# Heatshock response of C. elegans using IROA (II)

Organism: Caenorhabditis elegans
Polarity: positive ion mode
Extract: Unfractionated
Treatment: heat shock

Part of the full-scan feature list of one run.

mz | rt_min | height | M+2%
145.0173 | 2.41 | 1.7e6 | -
158.1540 | 2.43 | 3.9e6 | -
102.9703 | 2.44 | 4.7e6 | -
120.9809 | 2.44 | 2.4e6 | -
102.9703 | 2.47 | 4.7e6 | -
163.1230 | 2.47 | 2.0e6 | -
148.9758 | 2.49 | 1.7e6 | -
159.9692 | 2.49 | 8.8e6 | -
161.9696 | 2.49 | 1.6e6 | -
136.9533 | 2.50 | 5.5e6 | -
100.0757 | 2.51 | 1.5e7 | -
84.9597 | 2.52 | 3.6e6 | -
135.9454 | 2.52 | 1.6e6 | -
194.1587 | 2.57 | 1.7e6 | -
189.1419 | 2.57 | 3.3e6 | -
185.1286 | 2.57 | 3.0e6 | -
190.1452 | 2.57 | 2.7e6 | 13
242.1434 | 2.58 | 4.8e6 | -
241.1401 | 2.58 | 4.0e6 | -
234.1166 | 2.58 | 3.6e6 | 5
240.1367 | 2.58 | 2.2e6 | -
233.1132 | 2.58 | 8.2e6 | -
220.1298 | 2.60 | 3.9e6 | -
212.1030 | 2.60 | 4.5e6 | -
219.1265 | 2.60 | 2.6e6 | -
213.1064 | 2.60 | 1.9e6 | -
152.0568 | 2.60 | 1.9e6 | -
349.0795 | 2.62 | 8.4e6 | -
360.1165 | 2.62 | 5.7e6 | -
359.1131 | 2.62 | 5.3e6 | -
350.0832 | 2.62 | 5.1e6 | 7
358.1098 | 2.62 | 3.2e6 | -
357.1065 | 2.62 | 1.7e6 | -
129.0755 | 2.63 | 8.7e6 | -
123.0553 | 2.63 | 8.5e6 | 6
125.1074 | 2.63 | 2.6e6 | -
128.0720 | 2.63 | 2.4e6 | -
124.0587 | 2.63 | 2.7e6 | -
132.1309 | 2.64 | 2.5e6 | -
172.0925 | 2.65 | 1.4e7 | -
166.0724 | 2.66 | 1.4e7 | -
171.0891 | 2.66 | 5.9e6 | -
167.0757 | 2.66 | 4.3e6 | 5
158.0925 | 2.66 | 2.0e6 | -
181.0260 | 2.66 | 2.2e6 | -
226.0839 | 2.66 | 2.0e6 | -
140.0536 | 2.67 | 4.9e6 | 5
288.1189 | 2.67 | 4.7e6 | -
298.1525 | 2.67 | 3.0e6 | -
297.1492 | 2.67 | 2.7e6 | -
289.1223 | 2.67 | 2.3e6 | -
130.0500 | 2.67 | 1.8e6 | -
161.0322 | 2.69 | 2.7e6 | -
105.0368 | 2.70 | 1.4e7 | -
104.0334 | 2.71 | 9.9e6 | -
141.0159 | 2.71 | 4.8e6 | -
103.0301 | 2.71 | 3.8e6 | -
144.0260 | 2.71 | 2.4e6 | -
119.0340 | 2.71 | 2.0e6 | -
123.0474 | 2.71 | 1.7e6 | -
102.0267 | 2.72 | 4.9e6 | -
145.0293 | 2.72 | 4.2e6 | -
294.9932 | 2.72 | 5.0e6 | 23
211.1190 | 2.72 | 4.7e6 | -
213.1257 | 2.72 | 3.6e6 | -
275.0073 | 2.72 | 2.6e6 | -
140.0682 | 2.72 | 1.8e6 | -
279.0208 | 2.73 | 4.9e6 | 28
290.9797 | 2.73 | 2.7e6 | -
278.0174 | 2.73 | 2.7e6 | -
293.9899 | 2.73 | 2.6e6 | -
282.0309 | 2.73 | 1.9e6 | -
283.0344 | 2.73 | 1.7e6 | -
162.9978 | 2.74 | 2.1e6 | -
272.1620 | 2.74 | 1.8e7 | -
273.1653 | 2.74 | 1.6e7 | -
271.1586 | 2.74 | 1.1e7 | -
270.1553 | 2.74 | 4.6e6 | -
269.1520 | 2.74 | 2.3e6 | -
218.9587 | 2.74 | 2.0e6 | -
298.0034 | 2.74 | 1.8e6 | -
118.1227 | 2.75 | 3.9e6 | -
222.9721 | 2.75 | 1.6e6 | -
167.0112 | 2.75 | 1.6e6 | -
202.1802 | 2.77 | 1.5e7 | -
227.1390 | 2.83 | 2.2e6 | -
125.9863 | 2.83 | 3.0e6 | -
86.0964 | 2.84 | 9.6e6 | -
91.1132 | 2.84 | 8.1e6 | -
118.9427 | 2.85 | 4.2e6 | -
141.9586 | 2.86 | 1.1e7 | -
138.1162 | 2.86 | 1.7e6 | -
134.1086 | 2.88 | 1.6e7 | -
232.0267 | 2.88 | 1.8e6 | -
90.1099 | 2.88 | 1.8e7 | 1
87.0998 | 2.88 | 1.8e7 | 19
154.0839 | 2.88 | 9.2e6 | -
160.1040 | 2.88 | 9.1e6 | -
155.0872 | 2.88 | 2.7e6 | 8
159.1006 | 2.89 | 3.4e6 | -
